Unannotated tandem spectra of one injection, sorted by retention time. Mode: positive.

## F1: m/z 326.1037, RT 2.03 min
<70.031, 158>; <86.027, 65>; <98.031, 150>; <110.043, 196>; <196.031, 90>; <227.123, 119>; <229.138, 250>; <253.138, 74>; <262.141, 127>; <265.139, 108>; <267.118, 999>; <280.152, 809>; <281.158, 147>; <326.103, 854>.

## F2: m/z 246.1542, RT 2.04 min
<82.033, 66>; <84.049, 123>; <84.998, 999>; <86.064, 43>; <107.019, 54>; <120.054, 49>; <141.078, 51>; <143.045, 48>; <144.077, 133>; <164.051, 53>; <187.079, 52>; <246.151, 48>.

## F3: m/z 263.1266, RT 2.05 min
<70.032, 80>; <84.011, 46>; <86.066, 47>; <103.027, 181>; <104.024, 67>; <110.041, 110>; <114.029, 47>; <116.043, 233>; <120.054, 999>; <121.058, 63>; <129.079, 54>; <191.066, 53>; <194.995, 45>; <261.112, 54>.

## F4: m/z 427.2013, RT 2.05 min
<150.067, 768>; <151.071, 124>; <164.084, 123>; <166.064, 181>; <180.078, 161>; <182.097, 115>; <198.094, 330>; <216.105, 999>; <217.108, 163>; <244.080, 247>; <343.155, 756>; <344.157, 252>; <373.165, 246>; <391.177, 287>.

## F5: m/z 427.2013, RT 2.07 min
<150.067, 614>; <154.062, 131>; <166.065, 150>; <180.082, 193>; <182.097, 214>; <198.092, 326>; <216.105, 999>; <217.107, 158>; <244.082, 160>; <292.105, 129>; <343.155, 986>; <344.158, 229>; <373.166, 189>; <391.180, 358>.

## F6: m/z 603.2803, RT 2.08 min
<129.076, 129>; <141.077, 204>; <147.088, 275>; <169.075, 180>; <174.037, 91>; <200.121, 94>; <213.068, 91>; <218.130, 183>; <284.110, 82>; <315.192, 999>; <316.194, 160>; <386.129, 94>; <430.221, 113>; <603.280, 682>.

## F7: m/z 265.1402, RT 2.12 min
<70.032, 48>; <72.048, 334>; <103.025, 152>; <116.043, 110>; <120.054, 999>; <121.056, 51>; <122.038, 21>; <149.037, 23>; <166.064, 101>; <207.041, 26>.

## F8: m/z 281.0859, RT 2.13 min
<95.054, 110>; <110.044, 173>; <127.087, 65>; <129.076, 169>; <130.076, 72>; <143.094, 67>; <148.994, 68>; <157.072, 69>; <201.025, 59>; <209.146, 68>; <221.146, 106>; <236.159, 999>; <237.162, 202>; <281.087, 268>.

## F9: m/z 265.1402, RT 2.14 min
<70.032, 53>; <72.047, 286>; <103.025, 88>; <116.043, 127>; <120.054, 999>; <121.057, 101>; <136.038, 21>; <166.065, 126>.

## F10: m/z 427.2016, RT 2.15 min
<150.067, 631>; <166.065, 108>; <180.082, 185>; <182.097, 182>; <198.093, 226>; <216.105, 695>; <217.108, 89>; <244.082, 133>; <292.106, 103>; <343.155, 999>; <344.157, 189>; <373.166, 164>; <391.179, 200>; <392.179, 93>.

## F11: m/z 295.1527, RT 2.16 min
<86.066, 23>; <91.024, 121>; <118.039, 22>; <119.022, 190>; <129.078, 40>; <136.050, 999>; <137.053, 56>; <207.072, 30>; <208.081, 33>; <295.157, 32>.

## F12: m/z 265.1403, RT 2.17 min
<70.031, 56>; <72.048, 331>; <103.026, 83>; <116.043, 101>; <120.054, 999>; <121.056, 87>; <131.024, 25>; <166.064, 109>.

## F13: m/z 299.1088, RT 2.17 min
<70.031, 267>; <84.048, 122>; <86.065, 86>; <110.043, 199>; <116.044, 101>; <129.077, 81>; <136.049, 82>; <142.062, 78>; <146.036, 134>; <155.093, 79>; <170.035, 71>; <188.051, 278>; <202.090, 112>; <299.109, 999>.

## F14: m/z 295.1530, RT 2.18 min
<70.032, 34>; <84.048, 24>; <86.064, 33>; <91.024, 228>; <110.043, 39>; <116.042, 28>; <119.022, 230>; <121.036, 26>; <129.075, 31>; <136.050, 999>; <137.054, 111>; <175.097, 22>; <207.074, 42>; <208.078, 32>.

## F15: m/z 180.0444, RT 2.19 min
<77.006, 240>; <91.022, 70>; <92.019, 53>; <93.027, 67>; <93.997, 25>; <94.035, 999>; <95.018, 86>; <95.039, 24>; <105.015, 151>; <120.017, 133>; <120.054, 27>; <134.037, 27>; <138.031, 66>; <178.114, 29>.

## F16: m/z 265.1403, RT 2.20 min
<70.031, 55>; <72.048, 202>; <84.997, 69>; <91.024, 21>; <97.961, 28>; <103.025, 112>; <116.043, 132>; <120.054, 999>; <121.057, 62>; <166.064, 78>.

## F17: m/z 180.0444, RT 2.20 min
<77.006, 297>; <80.018, 28>; <91.022, 36>; <93.026, 69>; <94.035, 999>; <95.019, 161>; <95.039, 99>; <105.016, 105>; <120.017, 123>; <120.053, 63>; <135.067, 60>; <138.029, 51>; <162.033, 57>; <180.045, 35>.

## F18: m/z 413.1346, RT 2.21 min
<120.038, 46>; <136.036, 999>; <137.039, 71>; <162.018, 722>; <163.021, 55>; <230.123, 20>; <281.085, 324>; <282.090, 33>.

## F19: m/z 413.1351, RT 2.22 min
<110.043, 22>; <120.038, 40>; <136.036, 999>; <137.038, 74>; <162.018, 789>; <163.020, 70>; <230.122, 26>; <281.085, 265>; <282.089, 38>.

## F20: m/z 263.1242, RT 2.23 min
<70.032, 88>; <84.996, 97>; <93.039, 23>; <103.025, 108>; <105.006, 30>; <116.043, 239>; <120.054, 999>; <121.056, 62>; <158.037, 27>.

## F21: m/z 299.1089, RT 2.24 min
<70.030, 100>; <84.048, 82>; <86.066, 128>; <95.031, 79>; <110.043, 146>; <116.044, 85>; <129.077, 103>; <136.036, 73>; <158.094, 131>; <167.069, 63>; <222.141, 76>; <234.108, 63>; <254.173, 84>; <299.110, 999>.

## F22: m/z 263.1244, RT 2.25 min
<70.031, 69>; <84.997, 99>; <91.023, 22>; <103.025, 117>; <105.005, 29>; <116.043, 242>; <120.054, 999>; <121.057, 73>.

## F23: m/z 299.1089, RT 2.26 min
<86.065, 83>; <102.026, 43>; <110.043, 194>; <116.041, 71>; <120.053, 55>; <126.003, 37>; <126.028, 43>; <129.076, 100>; <134.998, 45>; <136.049, 55>; <156.051, 98>; <158.094, 88>; <162.997, 44>; <299.108, 999>.

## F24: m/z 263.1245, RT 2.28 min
<70.031, 72>; <84.996, 21>; <91.024, 20>; <93.040, 28>; <103.025, 117>; <116.043, 220>; <120.054, 999>; <121.057, 78>.

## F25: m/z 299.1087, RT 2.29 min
<84.048, 80>; <98.029, 34>; <110.043, 103>; <112.085, 39>; <116.041, 47>; <120.054, 57>; <129.071, 51>; <132.055, 38>; <136.035, 35>; <153.078, 43>; <156.055, 37>; <158.094, 106>; <197.060, 57>; <299.108, 999>.

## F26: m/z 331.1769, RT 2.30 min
<70.032, 200>; <86.065, 340>; <110.043, 736>; <116.042, 176>; <120.055, 999>; <124.013, 160>; <129.076, 222>; <141.041, 316>; <156.052, 283>; <173.072, 230>; <187.087, 171>; <235.102, 179>; <249.091, 160>; <329.145, 249>.

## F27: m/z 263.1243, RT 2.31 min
<70.031, 72>; <103.025, 106>; <116.043, 244>; <117.046, 23>; <120.054, 999>; <121.057, 72>.

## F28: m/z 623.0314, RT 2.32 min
<289.931, 50>; <331.944, 77>; <351.953, 54>; <393.963, 158>; <413.969, 91>; <415.965, 97>; <455.982, 147>; <475.989, 168>; <477.986, 297>; <540.003, 777>; <541.004, 74>; <558.014, 261>; <623.031, 999>.

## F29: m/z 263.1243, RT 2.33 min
<70.032, 71>; <91.024, 22>; <103.025, 124>; <116.043, 270>; <120.054, 999>; <121.057, 79>; <216.096, 24>.

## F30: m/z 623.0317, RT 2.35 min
<289.929, 39>; <331.943, 73>; <351.951, 76>; <393.964, 137>; <413.969, 89>; <415.966, 106>; <455.982, 168>; <457.976, 61>; <475.989, 161>; <477.986, 296>; <540.004, 859>; <541.007, 87>; <558.015, 195>; <623.032, 999>.

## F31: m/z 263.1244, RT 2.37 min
<70.032, 59>; <103.025, 113>; <116.043, 248>; <120.054, 999>; <121.056, 77>.

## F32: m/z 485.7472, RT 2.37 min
<86.065, 184>; <110.043, 185>; <143.093, 999>; <144.097, 94>; <156.054, 564>; <159.053, 80>; <171.091, 438>; <228.117, 380>; <239.098, 91>; <257.109, 255>; <313.211, 85>; <316.139, 292>; <358.163, 94>; <415.186, 81>.

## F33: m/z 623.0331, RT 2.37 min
<331.944, 83>; <351.952, 55>; <393.964, 143>; <413.969, 108>; <415.966, 101>; <455.980, 126>; <475.991, 145>; <477.985, 296>; <478.987, 53>; <540.004, 862>; <541.012, 68>; <558.015, 254>; <623.031, 999>.

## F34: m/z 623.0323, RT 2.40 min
<289.930, 58>; <331.943, 103>; <351.950, 59>; <393.963, 129>; <413.971, 95>; <415.966, 86>; <455.983, 137>; <457.978, 44>; <475.989, 160>; <477.985, 264>; <540.003, 757>; <541.005, 67>; <558.015, 258>; <623.031, 999>.

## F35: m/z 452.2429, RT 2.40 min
<86.065, 48>; <104.077, 53>; <110.043, 58>; <129.075, 53>; <171.129, 51>; <184.053, 130>; <185.075, 47>; <188.051, 57>; <207.092, 90>; <230.122, 57>; <253.106, 55>; <366.191, 65>; <411.216, 55>; <452.243, 999>.

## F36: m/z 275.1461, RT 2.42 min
<83.053, 152>; <84.012, 333>; <86.065, 429>; <100.083, 999>; <110.042, 417>; <113.080, 183>; <114.026, 146>; <120.053, 237>; <127.006, 310>; <128.081, 180>; <130.038, 324>; <184.113, 165>; <188.051, 143>; <214.126, 165>.

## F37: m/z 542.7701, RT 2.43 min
<129.076, 506>; <156.053, 315>; <158.069, 377>; <169.112, 524>; <186.068, 295>; <197.110, 528>; <201.105, 320>; <213.068, 295>; <214.102, 330>; <272.110, 295>; <300.179, 269>; <302.159, 999>; <318.117, 879>; <502.292, 379>.

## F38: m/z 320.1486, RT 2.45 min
<70.031, 674>; <84.011, 150>; <86.066, 323>; <110.043, 610>; <116.041, 92>; <120.053, 172>; <127.061, 999>; <129.076, 238>; <142.027, 230>; <154.060, 97>; <155.057, 345>; <156.053, 93>; <185.080, 110>; <263.125, 286>.

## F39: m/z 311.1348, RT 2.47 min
<84.050, 18>; <86.065, 26>; <110.043, 101>; <120.055, 19>; <122.044, 22>; <129.077, 15>; <136.051, 15>; <156.054, 50>; <195.070, 14>; <213.078, 15>; <223.076, 17>; <264.156, 13>; <265.163, 23>; <311.135, 999>.

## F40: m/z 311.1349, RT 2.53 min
<83.028, 56>; <93.014, 98>; <95.029, 74>; <110.043, 631>; <120.054, 168>; <129.077, 78>; <136.051, 91>; <156.051, 60>; <185.078, 56>; <247.154, 180>; <264.156, 68>; <264.190, 71>; <265.162, 91>; <311.135, 999>.

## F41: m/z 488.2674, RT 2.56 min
<86.066, 643>; <116.044, 347>; <129.077, 347>; <197.109, 342>; <215.122, 399>; <216.079, 390>; <228.119, 348>; <229.104, 290>; <230.121, 999>; <243.119, 358>; <244.078, 323>; <258.095, 299>; <406.225, 455>; <454.251, 498>.

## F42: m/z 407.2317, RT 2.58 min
<86.065, 195>; <120.053, 104>; <164.085, 620>; <194.097, 137>; <196.113, 160>; <210.094, 224>; <212.109, 260>; <230.122, 663>; <231.125, 107>; <277.176, 109>; <323.185, 999>; <324.190, 224>; <353.196, 142>; <371.208, 201>.

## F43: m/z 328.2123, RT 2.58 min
<70.031, 342>; <84.048, 42>; <86.065, 177>; <104.077, 121>; <107.020, 71>; <110.043, 148>; <116.042, 50>; <129.076, 75>; <169.112, 180>; <175.097, 43>; <183.127, 96>; <215.121, 999>; <216.124, 78>; <255.130, 44>.

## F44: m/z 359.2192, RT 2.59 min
<70.031, 211>; <72.048, 192>; <86.066, 182>; <110.044, 151>; <116.043, 97>; <120.055, 124>; <129.077, 132>; <132.076, 274>; <143.093, 999>; <171.091, 155>; <185.076, 80>; <189.103, 231>; <263.122, 163>; <314.101, 121>.

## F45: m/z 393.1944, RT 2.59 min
<70.031, 84>; <86.065, 79>; <110.043, 72>; <120.053, 61>; <125.997, 74>; <127.007, 113>; <156.054, 71>; <183.129, 65>; <185.078, 999>; <186.082, 197>; <263.124, 72>; <279.120, 439>; <280.123, 123>; <349.200, 181>.

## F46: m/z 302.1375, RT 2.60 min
<70.031, 29>; <110.043, 71>; <114.028, 91>; <116.043, 67>; <125.044, 42>; <130.039, 120>; <132.055, 371>; <133.058, 35>; <142.041, 61>; <144.056, 92>; <159.069, 999>; <160.071, 96>; <170.038, 198>; <285.109, 53>.

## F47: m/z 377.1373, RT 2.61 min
<86.065, 110>; <110.043, 123>; <116.043, 73>; <120.054, 163>; <129.076, 125>; <156.054, 93>; <172.065, 167>; <185.077, 83>; <200.063, 82>; <216.059, 131>; <230.122, 72>; <243.072, 999>; <244.074, 114>; <377.138, 350>.

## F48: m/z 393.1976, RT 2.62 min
<70.032, 8>; <86.065, 8>; <110.043, 11>; <120.053, 11>; <125.998, 8>; <127.007, 14>; <136.049, 6>; <169.075, 12>; <185.077, 109>; <186.083, 14>; <211.126, 9>; <279.120, 7>; <349.201, 10>; <393.202, 999>.

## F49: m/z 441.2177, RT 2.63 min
<86.065, 148>; <120.053, 77>; <164.085, 522>; <194.098, 140>; <196.114, 185>; <212.110, 349>; <230.122, 999>; <231.125, 137>; <244.081, 147>; <292.105, 106>; <357.172, 763>; <358.175, 184>; <387.183, 171>; <405.195, 256>.

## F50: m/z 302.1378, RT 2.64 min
<70.032, 34>; <114.027, 81>; <116.043, 73>; <125.045, 38>; <130.039, 111>; <132.055, 351>; <133.058, 38>; <142.041, 72>; <144.056, 109>; <159.069, 999>; <160.072, 85>; <170.038, 192>; <172.054, 32>; <285.109, 42>.

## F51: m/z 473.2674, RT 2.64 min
<70.032, 246>; <86.065, 576>; <116.042, 241>; <129.077, 238>; <141.040, 331>; <158.069, 999>; <159.069, 290>; <183.129, 315>; <186.067, 953>; <187.085, 278>; <189.103, 320>; <211.125, 242>; <226.101, 380>; <285.143, 382>.

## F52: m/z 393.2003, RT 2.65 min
<70.032, 103>; <84.049, 107>; <86.064, 97>; <110.043, 263>; <116.044, 109>; <120.053, 192>; <125.999, 161>; <127.006, 183>; <129.076, 124>; <156.055, 89>; <169.075, 111>; <185.078, 999>; <186.081, 164>; <393.203, 317>.

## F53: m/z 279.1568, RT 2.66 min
<69.036, 83>; <86.065, 999>; <87.067, 37>; <103.025, 36>; <110.043, 31>; <120.054, 525>; <121.058, 41>; <131.024, 29>; <149.035, 26>; <166.064, 142>; <167.065, 20>; <236.104, 28>.

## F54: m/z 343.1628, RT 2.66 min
<70.031, 82>; <84.049, 105>; <86.066, 168>; <110.042, 115>; <116.043, 62>; <120.053, 80>; <127.005, 48>; <129.077, 65>; <130.037, 50>; <156.052, 48>; <185.077, 86>; <187.086, 61>; <283.134, 67>; <343.162, 999>.

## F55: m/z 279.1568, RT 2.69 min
<69.036, 72>; <84.012, 103>; <84.049, 50>; <86.065, 892>; <91.024, 41>; <103.026, 64>; <110.043, 221>; <120.054, 999>; <121.056, 83>; <132.056, 79>; <156.052, 84>; <159.069, 84>; <166.064, 188>; <170.039, 77>.

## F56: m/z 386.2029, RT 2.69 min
<70.031, 59>; <86.065, 114>; <110.042, 193>; <127.006, 969>; <128.009, 76>; <145.019, 411>; <185.077, 191>; <265.123, 489>; <266.128, 130>; <281.117, 105>; <283.134, 999>; <284.136, 161>; <342.211, 655>; <343.216, 98>.

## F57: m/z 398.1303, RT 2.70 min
<70.031, 577>; <86.065, 467>; <91.024, 999>; <116.042, 360>; <120.054, 414>; <141.078, 487>; <143.093, 355>; <157.110, 402>; <166.045, 620>; <169.075, 344>; <169.111, 945>; <183.128, 448>; <185.078, 343>; <229.138, 734>.

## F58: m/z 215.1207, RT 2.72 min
<91.022, 146>; <93.040, 134>; <95.056, 185>; <98.947, 122>; <107.020, 216>; <109.074, 276>; <119.057, 131>; <134.035, 519>; <137.069, 163>; <154.100, 685>; <161.047, 123>; <172.111, 110>; <173.050, 203>; <174.059, 999>.

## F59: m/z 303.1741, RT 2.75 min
<86.065, 920>; <110.043, 938>; <132.076, 224>; <143.093, 887>; <189.104, 214>; <226.149, 157>; <234.162, 157>; <238.146, 295>; <239.154, 999>; <247.153, 204>; <248.160, 612>; <256.159, 273>; <257.166, 971>; <280.170, 193>.

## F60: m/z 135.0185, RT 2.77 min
<62.988, 25>; <63.994, 31>; <77.006, 417>; <78.011, 48>; <91.995, 999>; <92.999, 61>; <95.020, 139>; <105.016, 195>; <106.019, 26>; <119.994, 51>; <135.018, 214>.

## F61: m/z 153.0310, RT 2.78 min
<77.006, 388>; <78.009, 21>; <79.021, 26>; <91.995, 563>; <92.999, 44>; <95.019, 156>; <105.015, 278>; <119.993, 78>; <135.019, 999>; <136.022, 104>; <138.005, 30>.

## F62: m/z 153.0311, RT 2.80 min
<77.005, 412>; <78.010, 78>; <79.020, 80>; <81.038, 81>; <91.027, 50>; <91.994, 503>; <95.022, 154>; <105.016, 409>; <119.993, 58>; <135.019, 999>; <136.023, 84>; <138.055, 58>.

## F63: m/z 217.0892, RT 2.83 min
<83.017, 353>; <99.015, 114>; <101.030, 266>; <111.016, 754>; <112.020, 36>; <113.032, 210>; <117.041, 31>; <127.049, 199>; <129.028, 51>; <137.035, 53>; <155.047, 999>; <156.050, 57>; <173.060, 449>; <217.088, 71>.

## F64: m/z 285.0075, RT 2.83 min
<65.004, 39>; <80.016, 32>; <92.019, 745>; <93.023, 59>; <108.016, 999>; <109.020, 70>; <110.033, 69>; <127.006, 71>; <129.991, 71>; <131.989, 26>; <155.988, 810>; <156.990, 47>; <157.986, 47>; <186.087, 26>.

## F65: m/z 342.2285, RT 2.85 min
<70.031, 313>; <86.065, 195>; <110.043, 74>; <116.043, 47>; <125.997, 28>; <130.039, 36>; <132.075, 29>; <183.128, 82>; <184.074, 29>; <185.076, 44>; <185.144, 28>; <211.125, 43>; <229.138, 999>; <230.140, 113>.

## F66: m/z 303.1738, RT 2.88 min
<109.035, 70>; <110.043, 894>; <120.054, 68>; <129.076, 67>; <226.148, 135>; <234.163, 175>; <239.155, 838>; <240.153, 112>; <248.160, 770>; <257.166, 999>; <258.170, 92>; <270.181, 72>; <271.165, 123>; <280.170, 225>.

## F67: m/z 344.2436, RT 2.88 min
<70.031, 137>; <72.048, 193>; <86.065, 999>; <87.068, 55>; <110.043, 91>; <116.043, 49>; <127.005, 54>; <132.078, 47>; <183.129, 68>; <185.077, 95>; <185.144, 591>; <213.141, 83>; <229.139, 218>; <231.152, 133>.

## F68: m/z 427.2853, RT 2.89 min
<70.031, 159>; <86.065, 75>; <110.043, 50>; <136.051, 59>; <169.112, 999>; <170.115, 120>; <171.128, 78>; <185.143, 47>; <197.109, 532>; <198.112, 61>; <199.124, 82>; <231.154, 82>; <263.126, 51>; <296.184, 61>.

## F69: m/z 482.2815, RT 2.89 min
<110.043, 246>; <120.054, 110>; <125.999, 104>; <155.057, 120>; <156.053, 278>; <158.069, 102>; <185.078, 999>; <186.079, 164>; <187.083, 95>; <254.135, 105>; <436.272, 168>; <464.269, 90>; <480.267, 203>; <482.280, 634>.

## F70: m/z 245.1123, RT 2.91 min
<70.032, 126>; <98.030, 317>; <103.026, 98>; <120.054, 997>; <153.042, 144>; <154.050, 999>; <158.038, 145>; <159.008, 201>; <160.969, 96>; <172.090, 140>; <196.992, 101>; <202.032, 156>; <217.115, 77>; <220.043, 193>.

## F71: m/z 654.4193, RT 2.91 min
<86.065, 141>; <169.112, 374>; <197.109, 925>; <198.112, 103>; <211.127, 101>; <213.141, 128>; <246.129, 134>; <296.184, 999>; <297.189, 130>; <381.278, 145>; <409.273, 364>; <410.277, 120>; <522.362, 100>; <654.420, 185>.

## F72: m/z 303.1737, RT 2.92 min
<95.056, 191>; <110.043, 969>; <120.053, 287>; <154.099, 176>; <159.070, 189>; <185.077, 395>; <187.090, 178>; <188.107, 216>; <205.103, 235>; <234.163, 215>; <239.155, 871>; <248.160, 678>; <257.166, 999>; <301.150, 893>.

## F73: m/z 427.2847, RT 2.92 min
<70.032, 259>; <86.065, 530>; <136.050, 367>; <169.112, 667>; <171.127, 303>; <173.107, 273>; <182.096, 250>; <184.054, 293>; <197.108, 470>; <199.125, 291>; <200.113, 263>; <227.158, 999>; <229.137, 298>; <427.290, 287>.

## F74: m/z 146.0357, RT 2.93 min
<65.004, 36>; <89.008, 43>; <90.015, 75>; <91.023, 999>; <92.027, 88>; <116.021, 23>; <117.030, 742>; <118.037, 642>; <119.041, 74>.

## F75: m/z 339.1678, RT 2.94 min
<91.023, 65>; <103.025, 33>; <110.043, 180>; <120.053, 197>; <121.057, 54>; <127.007, 98>; <136.053, 39>; <156.054, 50>; <185.077, 55>; <186.083, 44>; <251.111, 36>; <293.168, 37>; <294.176, 37>; <339.167, 999>.

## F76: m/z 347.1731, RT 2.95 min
<86.066, 311>; <107.020, 145>; <110.043, 465>; <120.054, 168>; <127.006, 328>; <129.076, 147>; <156.052, 210>; <162.080, 177>; <170.060, 169>; <185.078, 999>; <186.084, 423>; <186.150, 143>; <188.072, 214>; <302.174, 459>.

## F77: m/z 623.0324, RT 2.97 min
<289.931, 46>; <331.942, 78>; <351.949, 58>; <393.962, 140>; <413.968, 95>; <415.965, 85>; <455.982, 103>; <457.980, 43>; <475.990, 136>; <477.986, 279>; <540.004, 753>; <541.005, 93>; <558.015, 239>; <623.032, 999>.

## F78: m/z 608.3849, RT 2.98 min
<86.064, 311>; <89.028, 515>; <120.054, 388>; <133.060, 999>; <156.053, 264>; <177.089, 380>; <183.128, 371>; <185.077, 364>; <186.085, 280>; <187.123, 273>; <215.121, 325>; <245.098, 407>; <293.128, 314>; <325.156, 573>.

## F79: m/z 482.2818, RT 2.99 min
<110.043, 375>; <120.053, 112>; <156.054, 490>; <169.112, 131>; <197.108, 103>; <418.260, 158>; <434.264, 94>; <436.275, 361>; <437.275, 102>; <438.287, 98>; <464.273, 521>; <465.272, 167>; <480.267, 415>; <482.282, 999>.

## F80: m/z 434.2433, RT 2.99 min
<70.031, 282>; <84.012, 442>; <86.065, 485>; <110.043, 334>; <116.043, 230>; <120.054, 288>; <126.029, 999>; <127.060, 266>; <155.056, 293>; <183.130, 295>; <185.078, 288>; <197.110, 210>; <231.153, 333>; <263.123, 315>.

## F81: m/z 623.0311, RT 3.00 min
<289.930, 38>; <331.944, 88>; <351.950, 54>; <393.963, 146>; <413.971, 107>; <415.967, 100>; <455.983, 150>; <457.978, 43>; <475.987, 176>; <477.985, 282>; <540.004, 804>; <541.007, 76>; <558.016, 269>; <623.032, 999>.

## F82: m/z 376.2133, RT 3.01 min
<70.031, 537>; <86.065, 229>; <110.043, 241>; <120.054, 606>; <125.998, 301>; <127.006, 135>; <156.053, 137>; <183.128, 263>; <185.078, 999>; <186.082, 202>; <211.125, 129>; <217.116, 165>; <229.138, 500>; <263.124, 821>.

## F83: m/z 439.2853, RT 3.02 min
<70.031, 290>; <86.065, 274>; <110.043, 137>; <116.043, 311>; <161.999, 100>; <169.112, 429>; <183.128, 999>; <184.131, 140>; <185.076, 146>; <185.144, 182>; <197.109, 233>; <211.126, 808>; <213.141, 155>; <229.138, 171>.

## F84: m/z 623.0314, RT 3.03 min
<197.108, 52>; <289.932, 53>; <331.943, 75>; <351.950, 59>; <393.962, 155>; <413.971, 98>; <415.965, 79>; <455.981, 146>; <475.990, 178>; <477.985, 279>; <540.003, 734>; <541.004, 86>; <558.016, 280>; <623.031, 999>.

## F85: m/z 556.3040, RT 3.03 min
<86.065, 138>; <127.006, 421>; <183.128, 191>; <185.077, 999>; <186.084, 342>; <211.126, 301>; <295.139, 142>; <451.222, 270>; <510.298, 395>; <512.310, 947>; <513.314, 330>; <514.327, 592>; <515.328, 156>; <554.296, 134>.

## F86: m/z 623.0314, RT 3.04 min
<197.109, 53>; <289.931, 60>; <331.945, 96>; <351.952, 52>; <393.963, 126>; <413.970, 95>; <415.966, 118>; <455.981, 128>; <475.988, 174>; <477.985, 295>; <540.003, 799>; <541.005, 79>; <558.016, 241>; <623.031, 999>.

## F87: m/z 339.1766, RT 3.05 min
<110.043, 426>; <125.998, 140>; <127.007, 460>; <156.053, 139>; <185.078, 999>; <186.085, 167>; <285.171, 175>; <294.178, 957>; <294.678, 421>; <296.204, 181>; <317.181, 285>; <319.187, 148>; <337.152, 852>; <337.202, 433>.

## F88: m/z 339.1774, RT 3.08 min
<110.043, 673>; <120.053, 206>; <127.006, 316>; <140.119, 203>; <182.025, 455>; <185.078, 433>; <186.082, 229>; <242.135, 209>; <285.171, 241>; <293.117, 325>; <294.178, 999>; <294.677, 278>; <314.232, 254>; <337.149, 295>.

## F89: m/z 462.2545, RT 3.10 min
<86.065, 133>; <110.043, 732>; <137.034, 230>; <156.054, 999>; <157.061, 235>; <215.120, 109>; <246.144, 183>; <382.242, 111>; <400.252, 411>; <401.255, 118>; <418.264, 734>; <419.261, 153>; <446.258, 180>; <462.255, 165>.

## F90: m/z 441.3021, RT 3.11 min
<70.031, 334>; <86.065, 478>; <110.042, 370>; <169.111, 999>; <183.129, 607>; <185.078, 380>; <185.144, 794>; <197.108, 536>; <211.126, 680>; <213.141, 480>; <227.158, 727>; <231.151, 509>; <290.199, 438>; <328.213, 364>.

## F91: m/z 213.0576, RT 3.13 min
<79.021, 119>; <84.928, 162>; <91.024, 81>; <95.018, 79>; <105.039, 94>; <107.057, 80>; <110.042, 70>; <111.015, 129>; <123.018, 131>; <125.033, 83>; <126.042, 82>; <138.042, 133>; <139.014, 814>; <154.039, 999>.

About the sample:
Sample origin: Arrhenia epichysium
Instrument: impact HD
Study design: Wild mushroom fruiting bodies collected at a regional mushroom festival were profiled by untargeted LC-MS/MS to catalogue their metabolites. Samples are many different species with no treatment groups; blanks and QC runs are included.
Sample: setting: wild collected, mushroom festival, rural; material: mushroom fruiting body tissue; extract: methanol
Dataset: Mount Pisgah Mushrooms 2019 Samples
Keywords: Mushrooms, Mount Pisgah
